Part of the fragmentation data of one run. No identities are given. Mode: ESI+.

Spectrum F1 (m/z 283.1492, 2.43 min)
{"mzs": [95.052, 109.069, 121.065, 123.080, 135.044, 147.086, 149.095, 151.073, 153.014, 163.075, 173.041, 179.069, 185.094, 197.047, 203.106, 206.098, 207.101, 207.142, 209.116, 217.122, 217.160, 223.151, 227.107, 232.138, 247.132, 247.168, 249.142, 263.131, 265.024, 265.107, 265.140, 266.141, 277.071, 281.097, 281.135, 283.151], "intensities": [2, 1, 2, 2, 1, 2, 2, 3, 1, 3, 1, 2, 1, 2, 3, 2, 2, 3, 2, 2, 2, 1, 2, 2, 2, 2, 2, 3, 2, 3, 12, 5, 2, 2, 13, 100]}

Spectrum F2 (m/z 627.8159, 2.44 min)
{"mzs": [181.099, 201.122, 203.063, 253.094, 265.140, 267.152, 283.151, 284.150, 325.180, 327.095, 327.177, 337.196, 343.196, 347.157, 347.683, 352.160, 365.136, 365.197, 367.167, 369.133, 390.220, 390.718, 411.708, 412.206, 439.751, 447.246, 448.250, 456.275, 458.218, 480.219, 518.622, 557.293, 575.301, 579.294, 619.316, 627.819], "intensities": [3, 4, 5, 4, 5, 5, 28, 8, 4, 3, 6, 4, 3, 4, 5, 5, 11, 7, 4, 4, 6, 10, 4, 5, 4, 4, 4, 4, 3, 6, 4, 4, 4, 8, 4, 100]}

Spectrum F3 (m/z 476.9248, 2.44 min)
{"mzs": [101.062, 110.076, 130.109, 143.116, 165.013, 166.116, 171.109, 180.057, 186.124, 191.032, 215.138, 229.101, 235.093, 237.047, 245.079, 260.306, 265.136, 267.158, 271.173, 277.084, 281.197, 283.117, 284.158, 298.075, 337.101, 339.134, 349.095, 370.100, 372.199, 383.164, 414.237, 418.877, 419.205, 443.255, 470.923, 476.925], "intensities": [10, 10, 9, 17, 9, 13, 18, 9, 19, 10, 9, 18, 11, 9, 10, 9, 10, 18, 11, 9, 11, 18, 10, 9, 13, 9, 10, 10, 9, 12, 13, 9, 10, 10, 9, 100]}

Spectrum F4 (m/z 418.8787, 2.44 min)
{"mzs": [101.107, 106.048, 110.071, 124.037, 129.071, 155.114, 164.082, 173.054, 200.151, 203.063, 217.088, 221.076, 229.119, 253.095, 289.137, 320.989, 334.150, 334.186, 344.176, 352.161, 374.111, 383.868, 384.204, 386.209, 393.850, 400.208, 402.159, 403.142, 412.877, 413.211, 413.474, 418.882], "intensities": [11, 17, 37, 17, 11, 15, 11, 13, 12, 13, 15, 46, 15, 22, 19, 11, 15, 11, 11, 12, 11, 20, 19, 12, 11, 14, 14, 30, 100, 83, 13, 37]}

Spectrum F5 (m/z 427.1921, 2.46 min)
{"mzs": [98.988, 104.108, 107.087, 111.044, 117.071, 124.998, 133.066, 137.057, 141.062, 143.081, 147.086, 158.102, 159.086, 159.116, 166.085, 170.103, 177.126, 178.997, 183.106, 184.071, 186.107, 187.108, 193.088, 194.080, 235.134, 236.129, 239.134, 249.153, 265.142, 266.148, 293.112, 299.113, 304.136, 320.110, 356.132, 427.192], "intensities": [9, 8, 8, 7, 10, 18, 7, 9, 7, 7, 14, 9, 7, 7, 8, 8, 7, 8, 7, 32, 7, 8, 12, 7, 8, 8, 13, 7, 100, 19, 13, 7, 8, 8, 9, 9]}

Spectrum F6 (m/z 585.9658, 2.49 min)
{"mzs": [117.069, 121.065, 129.102, 186.122, 187.108, 203.061, 207.100, 213.081, 219.100, 222.080, 223.056, 283.149, 284.149, 293.146, 298.170, 307.108, 309.150, 323.145, 324.067, 325.157, 325.194, 326.157, 333.178, 340.184, 343.198, 365.135, 366.140, 391.169, 413.251, 421.108, 482.241, 490.521, 551.294, 561.588, 581.030, 585.969], "intensities": [6, 6, 11, 16, 10, 7, 13, 9, 6, 6, 8, 21, 6, 7, 9, 6, 7, 10, 7, 13, 6, 7, 7, 7, 8, 7, 8, 11, 11, 7, 16, 7, 9, 6, 6, 100]}

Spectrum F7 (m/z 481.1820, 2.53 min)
{"mzs": [122.034, 137.059, 138.063, 165.072, 167.069, 181.063, 183.079, 194.073, 209.095, 210.063, 222.066, 225.109, 237.091, 238.096, 239.069, 240.073, 250.063, 251.063, 252.078, 253.088, 265.081, 267.100, 271.092, 279.107, 281.136, 283.151, 285.115, 297.111, 309.108, 315.122, 316.125, 327.115, 328.127, 337.103, 421.158, 451.178], "intensities": [26, 100, 12, 7, 7, 6, 6, 12, 6, 6, 14, 12, 10, 8, 9, 7, 6, 7, 6, 12, 14, 6, 9, 6, 9, 11, 16, 18, 6, 82, 16, 10, 6, 8, 6, 10]}

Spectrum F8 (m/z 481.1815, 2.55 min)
{"mzs": [122.036, 123.006, 136.999, 137.059, 138.063, 151.041, 167.069, 197.100, 208.064, 211.074, 215.091, 223.074, 227.066, 237.083, 237.107, 238.061, 251.070, 251.124, 263.079, 283.097, 283.151, 285.110, 286.114, 297.113, 314.066, 315.122, 327.122, 337.099, 339.126, 362.179, 373.127, 415.115, 421.169, 433.160, 478.782, 479.569], "intensities": [14, 10, 10, 100, 12, 12, 21, 10, 12, 12, 10, 12, 15, 10, 12, 10, 12, 11, 10, 12, 12, 11, 10, 29, 10, 81, 10, 28, 15, 10, 10, 10, 11, 11, 10, 12]}

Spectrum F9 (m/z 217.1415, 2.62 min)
{"mzs": [95.084, 105.037, 107.086, 111.040, 113.095, 123.084, 125.096, 131.008, 132.110, 133.017, 135.047, 136.082, 137.096, 139.071, 143.107, 144.067, 147.077, 150.990, 151.043, 154.036, 155.107, 157.056, 160.985, 167.022, 167.105, 181.012, 183.104, 185.117, 197.082, 199.096, 201.084, 201.111, 202.054, 204.964, 215.129, 217.143], "intensities": [12, 5, 9, 5, 11, 7, 23, 7, 6, 6, 5, 5, 9, 7, 7, 6, 5, 5, 5, 5, 5, 6, 5, 5, 5, 6, 6, 13, 5, 8, 6, 5, 7, 5, 5, 100]}

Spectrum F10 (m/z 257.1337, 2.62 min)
{"mzs": [91.055, 99.043, 105.070, 109.062, 111.078, 111.107, 120.089, 123.084, 125.019, 125.057, 127.113, 131.107, 137.064, 139.076, 145.054, 153.054, 163.073, 165.092, 167.042, 167.101, 174.136, 177.084, 179.107, 181.089, 181.120, 191.107, 199.094, 201.125, 202.128, 204.105, 205.116, 207.136, 223.133, 225.147, 239.168, 257.134], "intensities": [8, 12, 7, 8, 9, 7, 7, 9, 7, 7, 9, 8, 7, 7, 7, 7, 36, 8, 7, 8, 9, 7, 8, 8, 7, 7, 24, 7, 7, 8, 10, 12, 11, 13, 10, 100]}

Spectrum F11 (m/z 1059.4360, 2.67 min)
{"mzs": [109.029, 123.044, 159.081, 167.069, 171.097, 181.045, 182.050, 187.070, 195.096, 200.106, 201.091, 219.101, 222.089, 226.083, 231.104, 233.122, 237.109, 238.125, 249.111, 250.115, 267.121, 268.128, 269.133, 296.262, 297.149, 325.098, 337.079, 343.100, 369.069, 389.152, 421.182, 511.695, 549.160, 550.156, 557.060, 820.798], "intensities": [5, 5, 6, 11, 6, 8, 7, 7, 12, 5, 8, 6, 5, 5, 14, 7, 11, 5, 100, 5, 63, 7, 5, 5, 5, 8, 5, 8, 5, 5, 10, 5, 9, 5, 5, 5]}

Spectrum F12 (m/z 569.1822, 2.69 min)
{"mzs": [108.019, 153.054, 171.062, 174.073, 181.048, 182.055, 183.054, 199.060, 205.059, 207.065, 213.069, 219.103, 227.091, 231.099, 233.079, 237.113, 323.135, 324.912, 325.094, 325.371, 343.103, 344.103, 365.135, 366.147, 387.034, 390.108, 391.136, 391.169, 412.144, 415.120, 435.164, 468.730, 477.174, 483.195, 511.142, 541.205], "intensities": [8, 15, 9, 10, 100, 34, 15, 15, 9, 8, 8, 14, 13, 8, 12, 16, 11, 8, 16, 8, 54, 11, 10, 8, 9, 8, 9, 12, 9, 8, 12, 10, 10, 8, 9, 8]}

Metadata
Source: Homo sapiens
Instrument: maXis
Sample: material: skin swab
Title: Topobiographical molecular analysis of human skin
